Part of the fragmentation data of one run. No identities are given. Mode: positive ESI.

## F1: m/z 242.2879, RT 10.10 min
85.1022 121
87.9766 92
107.9666 47
145.9893 81
159.0033 42
162.1095 55
172.9764 134
173.9863 58
175.9287 71
200.0861 47
201.1225 84
202.1213 58
242.2854 999

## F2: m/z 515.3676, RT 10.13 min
80.9491 387
101.0712 500
124.0461 637
160.9701 475
170.0279 350
195.9702 687
215.9989 362
226.9541 999
243.9561 387
263.2016 387
263.9546 749
276.2805 437
331.9354 974
381.1945 387
399.9369 562
426.9117 524
513.2624 450
513.4916 661

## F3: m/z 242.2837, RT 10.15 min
85.1001 60
87.9764 43
90.9783 87
107.9674 306
138.0578 39
157.1321 53
158.9655 111
162.1101 60
173.9866 140
186.1058 41
195.9710 166
196.0487 82
213.2439 67
242.2819 999

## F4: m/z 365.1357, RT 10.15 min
82.9465 15
90.9758 77
137.0439 19
158.9637 142
186.1042 15
192.0720 15
226.9105 27
226.9522 63
227.9238 15
231.1004 16
243.0995 29
265.1177 18
287.8085 20
293.0974 15
307.1516 20
363.0798 15
363.2169 41
365.1368 999

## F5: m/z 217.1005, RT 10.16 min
80.9469 580
82.9442 999
87.9765 515
90.9777 935
122.0615 354
136.0818 596
148.0855 435
148.9332 564
158.9620 274
160.9736 306
190.0919 370

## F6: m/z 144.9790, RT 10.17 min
85.0401 17
103.9454 10
121.9270 13
121.9660 999
122.9723 19
123.9655 22
131.9615 126
144.9830 285

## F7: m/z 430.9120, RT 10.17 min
90.9770 244
102.0635 54
158.9666 151
170.0247 47
190.0160 60
226.9054 57
226.9536 999
227.9527 49
247.1648 52
283.0904 54
362.9317 50
365.1502 67
428.3066 189
428.9748 47
429.2174 50
429.2496 109
429.2813 189
429.3151 99

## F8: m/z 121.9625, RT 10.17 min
83.0621 999

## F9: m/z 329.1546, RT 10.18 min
90.9762 308
107.0680 44
126.0569 49
148.0070 55
149.0601 118
155.9637 44
158.9610 93
181.0865 51
207.1241 85
212.8792 44
226.9738 60
269.1422 50
284.1565 57
310.2507 44
311.1384 50
327.1472 44
327.2180 58
329.1562 999

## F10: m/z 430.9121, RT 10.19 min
87.9783 193
90.9764 149
151.0129 76
158.9647 375
159.9812 73
199.0677 68
226.9526 999
258.0065 98
263.9158 65
287.0875 65
292.9809 84
294.9292 100
297.1299 81
317.8738 65
428.3059 122
429.2213 130
429.2887 280
429.3193 323

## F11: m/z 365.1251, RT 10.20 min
82.9475 81
90.9765 825
91.9753 115
140.9771 105
155.0453 102
158.0245 140
158.9617 447
226.9512 999
227.9619 174
247.0989 99
255.0585 90
265.1447 78
267.9723 112
307.2180 87
309.1364 105
336.7561 90
363.1788 152
363.2161 105

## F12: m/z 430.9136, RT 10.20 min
90.9756 437
100.1086 55
109.0833 73
158.9397 67
158.9633 267
169.0332 53
185.8869 57
200.0961 53
203.0423 49
226.9519 999
252.0883 57
365.1340 59
428.3090 198
428.9594 85
429.1830 51
429.2473 206
429.2868 388
429.3330 152

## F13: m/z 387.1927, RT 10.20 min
101.0570 133
123.0810 112
169.0339 129
170.0291 211
191.0180 189
192.0185 108
193.1301 164
207.1047 151
216.9106 181
223.0966 129
234.0735 151
249.1059 121
252.8742 151
257.1089 112
285.0308 116
341.1919 409
385.1695 331
385.2562 999

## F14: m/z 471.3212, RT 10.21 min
90.9778 259
101.0607 268
158.9639 232
170.0397 330
249.1051 259
251.1049 303
263.0894 250
275.7888 874
317.2183 268
333.1770 268
337.1030 999
343.2222 250
349.0439 250
357.1012 259
379.0724 232
423.3339 241
424.2171 241
469.2446 366

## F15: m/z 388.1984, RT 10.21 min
105.0038 252
158.9694 301
169.0314 495
184.9774 437
190.0012 310
191.0188 999
191.0765 398
246.0514 281
254.0534 320
255.0348 243
272.0605 281
284.1592 223
323.1451 349
323.9632 223
325.9618 359
341.1955 883
342.0340 243
345.0594 233

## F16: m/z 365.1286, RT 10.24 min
82.9474 90
90.9762 802
92.1108 98
95.0116 102
158.9664 557
159.9698 274
179.0741 102
184.8865 90
209.0432 131
226.9498 999
258.7279 119
297.1543 102
298.9738 94
303.1680 139
314.9064 119
345.1512 94
347.7164 106
363.1896 217

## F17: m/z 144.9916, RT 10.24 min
103.9572 22
121.9325 18
121.9659 999
123.9625 52
131.9610 145

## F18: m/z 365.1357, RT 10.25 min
82.9453 10
90.9761 68
107.0826 9
158.9650 103
165.0877 9
181.0782 9
213.0472 11
221.1195 10
226.9526 93
228.9589 17
230.9833 12
295.1379 12
298.9710 10
363.1071 10
363.1313 9
363.1701 13
363.2069 9
365.1358 999

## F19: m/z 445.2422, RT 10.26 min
99.0268 44
125.0853 48
179.0588 52
179.0802 67
223.0439 47
226.9503 62
263.9554 45
315.1120 59
331.9450 48
337.1657 55
395.0238 45
397.1184 45
399.8823 66
443.2021 104
443.2315 101
443.2847 86
443.3319 558
445.2366 999

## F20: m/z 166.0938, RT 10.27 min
84.0433 38
85.0428 17
109.0481 23
123.0873 17
124.0878 728
125.0784 81
126.0675 19
138.0895 19
147.0866 13
148.0830 25
148.1087 14
149.0736 26
150.0622 15
166.0977 999

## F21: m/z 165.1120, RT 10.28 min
81.0431 42
82.0250 35
83.0618 104
84.0643 31
107.0473 43
107.0614 42
122.0823 61
124.0872 999
125.0778 158
129.0593 66
147.0912 38
148.0886 83
149.0837 100
165.1146 367

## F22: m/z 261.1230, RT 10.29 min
90.9772 999
126.0310 635
141.0990 329
148.0075 227
158.9626 318
165.0945 386
190.0231 250
195.9710 295
202.1445 477
213.9749 250
215.9988 375
219.1270 295

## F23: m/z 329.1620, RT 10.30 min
83.0110 87
90.9783 536
91.1267 84
123.0414 71
149.1069 71
158.9657 118
165.0886 76
165.1169 116
181.0804 66
233.0399 79
255.1159 74
256.1048 92
259.0575 66
259.1158 84
265.8812 71
327.1456 82
327.2862 82
329.1581 999

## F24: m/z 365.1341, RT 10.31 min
90.9773 89
134.9996 13
158.9613 36
162.9951 25
183.0623 14
195.0568 12
209.1048 11
226.9537 113
227.9323 14
228.9582 14
278.0858 14
285.0671 10
296.9888 12
298.0119 19
349.1704 14
363.1526 14
363.2348 14
365.1356 999

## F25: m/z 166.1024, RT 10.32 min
81.0436 20
104.9932 50
107.9992 15
124.0864 999
125.0721 85
125.0850 116
125.1102 27
126.0882 18
139.0898 21
147.0281 15
148.0697 36
148.0842 31
149.0742 16
151.0749 14

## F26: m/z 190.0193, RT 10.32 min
84.0477 96
87.9760 414
103.9715 93
104.0092 999
105.0029 184
107.0628 78
121.0778 62
121.9720 75
122.0185 149
125.0661 106
130.0277 84
133.0723 75
147.0168 152
148.0466 84
148.0895 125
164.1217 87
173.0979 65
175.8434 90

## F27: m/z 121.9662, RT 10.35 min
100.9494 51
120.0818 59
121.9652 999

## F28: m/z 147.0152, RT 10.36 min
87.9756 14
104.0433 19
105.9530 17
119.0728 17
121.9672 75
122.9679 51
123.9642 999
124.9664 87
129.0337 37
131.0613 18
133.9309 13
133.9582 91

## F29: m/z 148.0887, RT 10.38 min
91.0514 36
104.0440 39
105.0358 46
123.9641 999
124.9638 89
130.0231 58
133.9583 231
148.0900 250

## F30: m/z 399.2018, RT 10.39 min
90.9730 452
107.0859 297
147.0096 476
163.1462 274
200.9097 321
213.0091 309
226.9500 392
227.1322 345
256.8474 440
311.1121 333
313.1831 333
323.1554 452
332.1987 345
397.1835 999
397.2610 368
397.2874 654
397.3162 583
399.2051 940

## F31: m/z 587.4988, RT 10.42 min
81.0246 115
195.9708 105
263.9555 130
273.2137 115
305.2451 231
317.2213 112
368.9494 155
385.8748 206
401.2392 134
426.9038 184
452.9325 105
471.9701 112
494.8852 159
531.3715 105
549.4032 105
584.4078 119
585.3201 137
587.4957 999

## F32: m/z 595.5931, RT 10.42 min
158.9641 139
170.0307 178
195.9685 214
226.9489 350
235.9647 208
263.9626 389
279.9947 115
331.9453 442
337.1001 178
348.9420 119
368.9478 297
369.9567 148
386.9605 155
399.9390 145
408.9777 122
436.9337 244
467.9208 142
504.9294 999

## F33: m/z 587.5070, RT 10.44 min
155.9080 37
195.9774 48
234.0298 34
312.2940 34
321.9102 53
331.9511 37
369.2202 44
453.1892 50
454.2199 41
494.9008 101
495.9014 36
547.0453 51
584.4240 38
585.3401 47
585.3830 37
585.4280 65
585.5374 35
587.5051 999

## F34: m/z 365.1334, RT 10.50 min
90.9766 74
92.9821 8
123.0391 9
135.0062 9
144.0160 8
158.9639 99
162.9978 12
184.9729 8
189.1197 9
195.9685 13
226.9508 155
233.9430 8
234.9674 7
254.1396 9
320.9813 11
363.1481 11
363.2117 9
365.1360 999

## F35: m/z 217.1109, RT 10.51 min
80.9478 999
90.9805 207
126.0655 153
147.0894 162
173.0646 441
176.0811 198
176.1176 225
201.0923 207
215.1233 171

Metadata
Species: Homo sapiens
MS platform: impact
Time: day 6
Clinical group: healthy
Material: feces
Method: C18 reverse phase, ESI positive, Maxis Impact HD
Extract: ethanol-water (9:1)
Study: Malawi Legume Study
